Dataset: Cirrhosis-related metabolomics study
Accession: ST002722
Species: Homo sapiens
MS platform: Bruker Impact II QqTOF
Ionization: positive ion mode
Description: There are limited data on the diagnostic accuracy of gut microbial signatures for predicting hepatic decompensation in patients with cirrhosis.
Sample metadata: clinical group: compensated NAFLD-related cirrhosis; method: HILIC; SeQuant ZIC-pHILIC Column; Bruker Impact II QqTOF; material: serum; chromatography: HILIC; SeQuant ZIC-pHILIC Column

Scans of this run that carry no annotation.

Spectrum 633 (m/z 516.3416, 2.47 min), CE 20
87.0476;0.10 / 89.0628;0.91 / 101.0628;0.09 / 103.0424;0.79 / 103.0792;0.30 / 117.0584;0.74 / 131.0750;0.10 / 133.0901;0.78 / 147.1063;0.17 / 161.0860;0.12 / 177.1169;0.21 / 191.1330;0.09 / 249.1907;0.07 / 464.2903;0.37 / 465.2949;0.11 / 482.3014;0.07 / 499.3196;0.36 / 500.3156;0.14 / 501.3304;0.14 / 503.3152;0.20 / 507.8436;0.07 / 516.3461;1.00

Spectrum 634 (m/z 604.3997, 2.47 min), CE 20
87.0474;0.16 / 89.0629;0.76 / 101.0632;0.08 / 103.0426;0.51 / 103.0789;0.21 / 117.0582;0.42 / 131.0743;0.06 / 133.0902;0.77 / 145.1259;0.07 / 147.0695;0.10 / 147.1061;0.18 / 161.0851;0.15 / 161.1210;0.08 / 175.1004;0.07 / 177.1165;0.32 / 191.1327;0.15 / 205.1480;0.07 / 221.1433;0.07 / 587.3746;0.10 / 591.3693;0.16 / 602.4255;0.13 / 604.4005;1.00

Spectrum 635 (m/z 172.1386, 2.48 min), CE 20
67.0568;0.78 / 93.0740;0.14 / 95.0896;0.18 / 109.1050;1.00 / 155.1114;0.18

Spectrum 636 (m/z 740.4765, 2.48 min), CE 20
87.0475;0.11 / 87.0837;0.10 / 89.0627;0.52 / 101.0630;0.11 / 101.1000;0.09 / 103.0424;0.09 / 103.0792;0.31 / 115.1156;0.07 / 117.0948;0.08 / 129.0953;0.08 / 133.0899;0.61 / 145.1270;0.07 / 147.1058;0.21 / 159.1424;0.06 / 177.1167;0.29 / 191.1331;0.17 / 205.1472;0.06 / 723.4526;0.20 / 724.4484;0.10 / 737.4852;0.07 / 738.4950;0.10 / 740.4733;1.00

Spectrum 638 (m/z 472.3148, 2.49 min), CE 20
87.0472;0.15 / 89.0631;0.92 / 101.0632;0.10 / 101.0993;0.06 / 103.0425;0.81 / 103.0790;0.24 / 117.0584;1.00 / 131.0744;0.11 / 133.0899;0.56 / 147.0691;0.06 / 147.1055;0.23 / 161.0854;0.13 / 161.1213;0.07 / 177.1171;0.20 / 205.1107;0.06 / 219.1285;0.06 / 455.2916;0.52 / 456.2975;0.16 / 457.3057;0.23 / 459.2875;0.29 / 463.8072;0.06 / 472.3214;0.70

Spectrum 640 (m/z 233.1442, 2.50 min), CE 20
69.0726;0.26 / 83.0525;0.39 / 101.0633;0.86 / 106.0899;0.29 / 111.0472;0.58 / 113.0622;0.22 / 129.0586;1.00

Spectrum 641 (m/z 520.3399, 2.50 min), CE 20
87.0471;0.07 / 89.0628;0.88 / 90.0656;0.04 / 101.0632;0.05 / 103.0427;0.07 / 103.0786;0.06 / 117.0584;0.06 / 131.0739;0.04 / 133.0904;0.74 / 134.0940;0.05 / 177.1169;0.28 / 221.1434;0.04 / 465.2909;0.05 / 501.3268;0.05 / 503.3134;0.41 / 504.3156;0.09 / 514.8417;0.04 / 518.3602;0.13 / 520.3406;1.00

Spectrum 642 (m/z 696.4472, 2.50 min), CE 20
87.0478;0.08 / 87.0836;0.05 / 89.0631;0.58 / 90.0664;0.04 / 101.0636;0.06 / 101.0995;0.04 / 103.0423;0.05 / 103.0789;0.14 / 131.0749;0.05 / 133.0903;0.55 / 134.0937;0.04 / 147.1059;0.12 / 161.1225;0.05 / 177.1173;0.24 / 191.1328;0.07 / 205.1478;0.04 / 221.1433;0.08 / 679.4201;0.22 / 680.4249;0.08 / 693.4604;0.04 / 694.4691;0.07 / 696.4476;1.00

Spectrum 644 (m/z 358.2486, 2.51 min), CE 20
87.0476;0.10 / 89.0629;1.00 / 90.0666;0.05 / 103.0788;0.08 / 105.0730;0.05 / 107.0887;0.05 / 133.0905;0.50 / 147.1062;0.12 / 177.1173;0.18 / 229.1484;0.07 / 235.1598;0.06 / 323.2104;0.05 / 340.2137;0.09 / 341.2226;0.63 / 342.2268;0.11 / 358.2462;0.07

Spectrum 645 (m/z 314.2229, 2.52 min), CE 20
81.0728;0.06 / 87.0472;0.08 / 89.0631;1.00 / 90.0667;0.05 / 91.0579;0.06 / 103.0792;0.08 / 133.0903;0.73 / 147.1062;0.09 / 177.1171;0.16 / 195.1277;0.09 / 239.1536;0.06 / 269.1335;0.06 / 297.1968;0.55 / 298.2005;0.10

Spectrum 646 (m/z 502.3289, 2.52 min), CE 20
87.0471;0.15 / 89.0629;0.54 / 101.1004;0.08 / 103.0424;1.00 / 103.0790;0.34 / 117.0586;0.66 / 126.0959;0.07 / 131.0742;0.06 / 133.0901;0.55 / 147.0700;0.11 / 147.1065;0.22 / 161.0848;0.15 / 177.1171;0.09 / 191.1338;0.07 / 205.1123;0.08 / 352.1425;0.06 / 464.2919;0.08 / 485.3039;0.46 / 486.3069;0.13 / 487.3134;0.11 / 492.8320;0.07 / 502.3304;0.81

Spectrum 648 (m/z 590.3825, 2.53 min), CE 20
87.0468;0.11 / 89.0629;0.68 / 101.0637;0.11 / 101.1007;0.08 / 103.0428;0.60 / 103.0794;0.24 / 117.0582;0.34 / 133.0904;0.58 / 145.1279;0.08 / 147.0692;0.14 / 147.1059;0.30 / 161.0854;0.13 / 177.1171;0.17 / 191.1323;0.12 / 205.1111;0.08 / 416.3718;0.09 / 557.4647;0.08 / 573.3619;0.13 / 575.4813;0.09 / 588.4053;0.29 / 590.3834;1.00

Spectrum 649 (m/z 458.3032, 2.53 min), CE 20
87.0472;0.09 / 89.0628;0.69 / 103.0425;1.00 / 103.0789;0.30 / 117.0581;0.87 / 133.0898;0.32 / 147.0684;0.11 / 147.1062;0.19 / 161.0851;0.10 / 171.1055;0.11 / 177.1168;0.10 / 187.1022;0.10 / 189.1159;0.12 / 191.1325;0.09 / 257.1808;0.91 / 425.2613;0.27 / 427.2765;0.65 / 441.2759;0.68 / 442.2834;0.16 / 443.2875;0.24 / 445.2825;0.14 / 458.3022;0.56

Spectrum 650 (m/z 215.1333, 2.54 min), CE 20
67.0562;0.47 / 69.0735;0.59 / 72.0479;0.91 / 95.0888;1.00 / 101.0638;0.71 / 109.1051;0.40 / 111.0484;0.94 / 129.0595;0.40 / 170.1582;0.40 / 198.1550;0.89

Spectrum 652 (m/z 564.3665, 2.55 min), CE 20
87.0474;0.04 / 89.0630;0.42 / 103.0424;0.04 / 103.0783;0.02 / 131.0742;0.03 / 133.0901;0.48 / 134.0930;0.03 / 147.1068;0.02 / 177.1167;0.17 / 221.1433;0.04 / 503.3185;0.02 / 547.3391;0.26 / 548.3443;0.06 / 562.3857;0.06 / 564.3688;1.00

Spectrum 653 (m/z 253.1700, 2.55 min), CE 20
89.0632;1.00 / 101.0636;0.48 / 102.0666;0.28 / 103.0799;0.33 / 130.0615;0.35 / 133.0901;0.29 / 209.1234;0.45

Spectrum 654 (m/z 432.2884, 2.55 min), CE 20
87.0467;0.06 / 89.0630;1.00 / 90.0669;0.04 / 103.0793;0.06 / 119.0895;0.10 / 133.0900;0.67 / 134.0932;0.06 / 135.0845;0.05 / 171.1063;0.09 / 177.1175;0.14 / 229.1482;0.68 / 230.1523;0.08 / 257.1804;0.17 / 399.2458;0.41 / 400.2465;0.08 / 401.2245;0.04 / 413.2807;0.09 / 415.2611;0.89 / 416.2653;0.15 / 417.2602;0.09 / 430.3054;0.05 / 432.2870;0.58

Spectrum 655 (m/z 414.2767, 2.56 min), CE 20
87.0469;0.08 / 89.0631;0.56 / 101.0625;0.07 / 103.0427;0.98 / 103.0791;0.33 / 117.0588;1.00 / 131.0753;0.07 / 133.0911;0.28 / 147.1066;0.15 / 161.0872;0.10 / 161.1212;0.07 / 175.1021;0.06 / 177.1178;0.10 / 205.1115;0.09 / 219.1285;0.09 / 263.1557;0.07 / 397.2488;0.80 / 398.2539;0.14 / 399.2649;0.29 / 400.2664;0.07 / 414.2754;0.22

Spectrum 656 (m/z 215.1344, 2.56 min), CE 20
67.0575;0.39 / 69.0732;0.55 / 72.0473;1.00 / 81.0729;0.40 / 93.0743;0.29 / 95.0895;0.52 / 101.0637;0.41 / 109.1044;0.33 / 111.0477;0.39 / 137.1000;0.40 / 198.1541;0.93

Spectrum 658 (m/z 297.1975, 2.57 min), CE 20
89.0631;1.00 / 101.0632;0.52 / 103.0785;0.29 / 133.0899;0.43 / 281.2011;0.27 / 283.1841;0.30

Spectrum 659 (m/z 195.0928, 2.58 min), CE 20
103.0795;0.40 / 110.0747;0.34 / 138.0704;1.00 / 195.0935;0.91

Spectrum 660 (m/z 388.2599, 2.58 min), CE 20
69.0726;0.04 / 87.0472;0.07 / 89.0630;1.00 / 90.0661;0.07 / 95.0887;0.06 / 117.0734;0.05 / 125.1001;0.04 / 133.0897;0.58 / 134.0931;0.04 / 177.1174;0.15 / 229.1492;0.13 / 243.1631;0.06 / 257.1800;0.21 / 323.2056;0.08 / 369.2537;0.08 / 371.2343;0.88 / 372.2348;0.17 / 388.2604;0.23

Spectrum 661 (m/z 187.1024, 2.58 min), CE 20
81.0724;1.00

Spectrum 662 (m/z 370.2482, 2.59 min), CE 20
81.0731;0.07 / 87.0475;0.07 / 89.0629;0.66 / 103.0430;0.68 / 103.0785;0.37 / 107.0891;0.10 / 117.0585;1.00 / 131.0756;0.13 / 133.0906;0.37 / 147.1056;0.19 / 161.0850;0.16 / 161.1247;0.11 / 175.1023;0.07 / 177.1160;0.08 / 219.1288;0.08 / 299.2107;0.07 / 317.2205;0.08 / 335.2274;0.09 / 353.2234;0.56 / 354.2274;0.11 / 355.2383;0.40

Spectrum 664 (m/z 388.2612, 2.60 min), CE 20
87.0471;0.05 / 89.0629;0.85 / 133.0904;0.62 / 134.0945;0.04 / 177.1175;0.16 / 229.1497;0.07 / 257.1807;0.12 / 323.2033;0.06 / 369.2562;0.05 / 371.2346;1.00 / 372.2370;0.15 / 388.2619;0.27

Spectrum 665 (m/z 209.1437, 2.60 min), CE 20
89.0628;1.00 / 117.0958;0.37

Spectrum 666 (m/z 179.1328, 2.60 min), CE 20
177.0957;1.00

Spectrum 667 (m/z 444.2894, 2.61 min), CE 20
80.0572;0.07 / 87.0469;0.16 / 89.0630;1.00 / 102.0714;0.09 / 103.0427;0.64 / 103.0792;0.13 / 117.0584;0.32 / 133.0903;0.67 / 147.1057;0.10 / 177.1174;0.17 / 221.1445;0.08 / 243.1641;0.07 / 257.1804;0.16 / 413.2601;0.09 / 427.2617;0.42 / 428.2696;0.39 / 428.7717;0.11 / 429.2753;0.13 / 436.7832;0.37 / 437.2859;0.22 / 437.7878;0.07 / 444.2856;0.30

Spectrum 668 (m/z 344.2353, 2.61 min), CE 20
87.0475;0.05 / 89.0629;1.00 / 90.0666;0.06 / 133.0904;0.63 / 134.0954;0.06 / 177.1169;0.16 / 325.2276;0.08 / 327.2071;0.90 / 328.2117;0.16 / 344.2336;0.09

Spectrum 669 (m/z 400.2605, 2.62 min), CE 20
73.0309;0.09 / 80.0572;0.12 / 87.0482;0.10 / 89.0630;1.00 / 102.0712;0.08 / 103.0427;0.97 / 103.0796;0.23 / 117.0589;0.40 / 133.0900;0.68 / 147.1062;0.16 / 161.0844;0.08 / 177.1170;0.15 / 205.1117;0.07 / 221.1450;0.10 / 257.1793;0.08 / 383.2338;0.61 / 384.2411;0.36 / 384.7440;0.14 / 385.2484;0.35 / 392.7573;0.17 / 393.2579;0.07 / 400.2620;0.18

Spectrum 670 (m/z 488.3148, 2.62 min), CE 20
80.0576;0.08 / 87.0468;0.17 / 89.0629;1.00 / 102.0710;0.10 / 103.0422;0.98 / 103.0781;0.17 / 117.0584;0.49 / 131.0734;0.08 / 133.0895;0.74 / 147.0695;0.13 / 147.1051;0.15 / 161.0854;0.08 / 177.1163;0.22 / 221.1425;0.08 / 471.2873;0.46 / 472.2948;0.26 / 473.2993;0.08 / 480.8093;0.52 / 481.3090;0.23 / 481.8093;0.09 / 486.3357;0.09 / 488.3148;0.75

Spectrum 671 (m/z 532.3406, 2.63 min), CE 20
87.0474;0.15 / 89.0632;0.92 / 103.0428;0.62 / 103.0793;0.27 / 117.0587;0.30 / 133.0903;0.63 / 147.1070;0.17 / 177.1175;0.28 / 191.1332;0.12 / 221.1451;0.11 / 515.3131;0.20 / 516.3226;0.11 / 524.8390;0.26 / 525.3384;0.13 / 530.3618;0.15 / 532.3414;1.00

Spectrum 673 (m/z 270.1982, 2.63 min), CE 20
86.0265;0.12 / 87.0466;0.05 / 89.0630;1.00 / 90.0674;0.08 / 103.0789;0.08 / 117.0590;0.06 / 133.0902;0.39 / 134.0918;0.06 / 147.1063;0.07 / 151.1015;0.10 / 177.1170;0.10 / 195.1270;0.08 / 198.0362;0.13 / 200.0344;0.06 / 209.1222;0.18 / 253.1705;0.27 / 254.1740;0.05

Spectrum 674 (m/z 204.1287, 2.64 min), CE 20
79.0579;0.19 / 81.0740;0.21 / 95.0886;0.77 / 105.0739;0.12 / 123.0842;1.00 / 141.0957;0.34 / 151.0797;0.24 / 169.0916;0.24 / 187.1011;0.31

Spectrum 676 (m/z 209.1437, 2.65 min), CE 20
89.0631;1.00 / 103.0794;0.07 / 117.0953;0.12 / 133.0904;0.24

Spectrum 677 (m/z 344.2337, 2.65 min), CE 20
89.0631;1.00 / 133.0902;0.53 / 177.1169;0.14 / 327.2077;0.83 / 328.2117;0.12 / 329.2137;0.04 / 344.2348;0.06

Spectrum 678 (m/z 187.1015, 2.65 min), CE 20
81.0723;0.94 / 123.0848;1.00

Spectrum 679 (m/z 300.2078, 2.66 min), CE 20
89.0630;1.00 / 95.0886;0.05 / 133.0900;0.48 / 134.0928;0.04 / 177.1177;0.15 / 195.1299;0.05 / 283.1810;0.58 / 284.1851;0.07

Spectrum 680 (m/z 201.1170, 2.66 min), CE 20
69.0727;0.52 / 79.0571;0.32 / 81.0728;0.42 / 95.0889;0.73 / 97.0682;0.24 / 123.0845;1.00 / 141.0960;0.25 / 169.0917;0.22 / 187.1024;0.27

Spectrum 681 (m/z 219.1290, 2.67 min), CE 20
69.0727;1.00 / 87.0473;0.52 / 97.0674;0.43 / 115.0436;0.55 / 143.0741;0.38

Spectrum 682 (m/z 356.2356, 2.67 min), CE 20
69.0725;0.09 / 73.0315;0.10 / 81.0727;0.08 / 87.0478;0.10 / 89.0630;0.83 / 101.0630;0.08 / 103.0428;1.00 / 103.0790;0.31 / 105.0729;0.09 / 117.0584;0.79 / 125.1357;0.08 / 133.0907;0.34 / 147.1062;0.14 / 149.0274;0.10 / 153.1320;0.11 / 161.0851;0.16 / 171.1423;0.15 / 177.1165;0.12 / 205.1111;0.09 / 339.2073;0.62 / 340.2135;0.13 / 341.2231;0.30

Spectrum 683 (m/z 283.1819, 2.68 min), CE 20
89.0631;1.00 / 103.0793;0.22 / 131.0745;0.21 / 133.0905;0.36 / 251.1348;0.20

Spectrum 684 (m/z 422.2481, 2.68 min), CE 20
69.0727;0.14 / 89.0628;0.39 / 125.1003;0.20 / 131.0389;0.10 / 133.0905;0.34 / 153.0954;0.16 / 171.1069;0.23 / 189.1175;0.15 / 199.1024;0.15 / 207.0977;0.55 / 215.1334;0.17 / 239.1689;0.10 / 257.1803;1.00 / 258.1829;0.19 / 369.1996;0.34 / 385.2310;0.21 / 387.2086;0.91 / 388.2133;0.18 / 405.1678;0.13 / 406.2556;0.20 / 406.7610;0.10 / 414.7715;0.17

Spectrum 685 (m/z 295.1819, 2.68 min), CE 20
89.0626;0.92 / 101.0629;0.79 / 103.0429;1.00 / 117.0579;0.78 / 156.0529;0.77 / 198.0659;0.92 / 262.0468;0.99

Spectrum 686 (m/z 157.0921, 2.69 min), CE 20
95.0891;1.00

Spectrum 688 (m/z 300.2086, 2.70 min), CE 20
89.0631;1.00 / 90.0665;0.04 / 133.0902;0.61 / 134.0946;0.05 / 177.1176;0.14 / 283.1807;0.52 / 284.1855;0.08

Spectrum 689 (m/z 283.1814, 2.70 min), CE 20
89.0637;1.00 / 103.0785;0.24 / 133.0896;0.42 / 267.1861;0.21

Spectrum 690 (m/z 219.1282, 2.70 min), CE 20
69.0730;0.99 / 87.0466;0.95 / 115.0429;1.00 / 125.0637;0.40

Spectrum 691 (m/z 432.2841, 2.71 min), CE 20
87.0474;0.08 / 89.0627;1.00 / 90.0662;0.06 / 103.0429;0.22 / 119.0890;0.14 / 133.0900;0.71 / 135.0848;0.07 / 171.1062;0.08 / 177.1173;0.13 / 189.1176;0.06 / 221.1414;0.05 / 229.1483;0.42 / 257.1798;0.14 / 383.2154;0.06 / 399.2442;0.27 / 400.2480;0.07 / 401.2238;0.09 / 413.2443;0.10 / 415.2601;0.94 / 416.2625;0.17 / 417.2560;0.09 / 432.2867;0.62

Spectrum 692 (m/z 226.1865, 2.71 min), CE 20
67.0575;0.08 / 69.0727;0.14 / 81.0730;0.17 / 83.0895;0.14 / 89.0630;1.00 / 95.0883;0.26 / 97.1044;0.07 / 103.0791;0.20 / 109.1038;0.09 / 133.0899;0.53 / 151.1008;0.09 / 209.1433;0.16

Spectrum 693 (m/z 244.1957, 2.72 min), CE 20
67.0568;0.15 / 69.0729;0.32 / 72.0836;0.20 / 81.0727;0.34 / 83.0887;0.25 / 93.0725;0.18 / 95.0887;0.24 / 97.0679;0.30 / 97.1048;0.29 / 98.0630;0.20 / 107.0899;0.14 / 121.1048;0.14 / 125.0640;0.17 / 143.0744;0.13 / 163.1534;0.17 / 180.1781;0.17 / 181.1623;0.13 / 198.1910;0.16 / 208.1758;0.21 / 224.1688;0.27 / 226.1858;1.00 / 227.1895;0.18

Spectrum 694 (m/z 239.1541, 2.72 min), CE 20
72.0839;0.47 / 89.0630;1.00 / 98.0637;0.28 / 103.0790;0.25 / 133.0905;0.38 / 181.0908;0.44 / 196.1754;0.35 / 224.1689;0.61

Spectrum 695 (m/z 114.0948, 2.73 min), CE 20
70.0679;0.53 / 114.0951;1.00

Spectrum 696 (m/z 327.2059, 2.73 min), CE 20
81.0729;0.36 / 89.0631;1.00 / 91.0583;0.41 / 117.0591;0.91 / 133.0901;0.55 / 311.2132;0.42

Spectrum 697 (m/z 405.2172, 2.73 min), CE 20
69.0724;0.11 / 115.0432;0.10 / 125.0993;0.06 / 171.1062;0.14 / 189.1175;0.11 / 201.1175;0.19 / 229.1477;0.13 / 243.1647;0.14 / 257.1799;1.00 / 258.1834;0.15 / 275.1915;0.09 / 355.2703;0.06 / 371.2149;0.17 / 373.1925;0.08 / 389.2205;0.08

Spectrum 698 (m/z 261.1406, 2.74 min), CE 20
95.0524;0.25 / 95.0889;0.25 / 97.0682;0.60 / 108.0484;0.63 / 111.0479;0.26 / 139.0802;1.00 / 151.0813;0.27 / 157.0900;0.34 / 182.0869;0.43

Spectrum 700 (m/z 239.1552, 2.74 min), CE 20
69.0726;0.15 / 72.0837;0.26 / 89.0627;1.00 / 98.0642;0.15 / 103.0792;0.14 / 133.0894;0.36 / 181.0907;0.53 / 224.1701;0.34

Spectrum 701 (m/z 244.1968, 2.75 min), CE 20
67.0575;0.13 / 69.0726;0.27 / 72.0841;0.20 / 79.0569;0.13 / 81.0734;0.28 / 83.0888;0.33 / 93.0726;0.12 / 95.0889;0.30 / 97.0684;0.23 / 97.1044;0.21 / 98.0631;0.17 / 107.0892;0.16 / 111.0838;0.11 / 121.1050;0.17 / 125.0633;0.20 / 143.0745;0.17 / 163.1535;0.21 / 180.1788;0.22 / 208.1760;0.22 / 224.1693;0.21 / 226.1857;1.00 / 227.1871;0.16

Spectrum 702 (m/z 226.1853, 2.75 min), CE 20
67.0570;0.32 / 69.0730;0.25 / 79.0573;0.16 / 81.0741;0.26 / 83.0888;0.36 / 89.0632;1.00 / 95.0893;0.56 / 97.1036;0.21 / 103.0790;0.20 / 109.1051;0.22 / 121.1050;0.13 / 133.0906;0.65 / 151.1012;0.15 / 180.1798;0.24 / 209.1438;0.30 / 226.1872;0.16

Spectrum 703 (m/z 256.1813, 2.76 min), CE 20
89.0629;1.00 / 90.0665;0.06 / 133.0899;0.63 / 134.0931;0.04 / 151.1011;0.07 / 177.1160;0.07 / 181.0911;0.05 / 195.1282;0.04 / 239.1545;0.44 / 240.1588;0.06

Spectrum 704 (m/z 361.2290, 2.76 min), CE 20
69.0724;0.23 / 93.0731;0.18 / 95.0895;0.61 / 109.1053;0.22 / 119.0890;0.22 / 137.0995;0.70 / 141.0962;0.20 / 155.1109;1.00 / 169.0891;0.19 / 171.1062;0.24 / 173.1224;0.59 / 187.1015;0.25 / 201.1176;0.19 / 215.1341;0.60 / 229.1483;0.26

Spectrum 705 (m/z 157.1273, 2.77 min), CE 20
67.0566;0.95 / 69.0729;0.87 / 84.0840;1.00 / 95.0888;0.87

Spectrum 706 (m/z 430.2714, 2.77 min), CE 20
87.0472;0.07 / 89.0631;1.00 / 103.0427;0.34 / 103.0788;0.06 / 117.0584;0.10 / 119.0900;0.24 / 133.0901;0.59 / 135.0846;0.07 / 147.0706;0.06 / 147.1059;0.07 / 177.1171;0.17 / 229.1484;0.20 / 257.1805;0.07 / 397.2289;0.05 / 399.2450;0.11 / 413.2481;0.19 / 414.2443;0.06 / 415.2194;0.08 / 415.2614;0.83 / 416.2672;0.11 / 430.2722;0.20
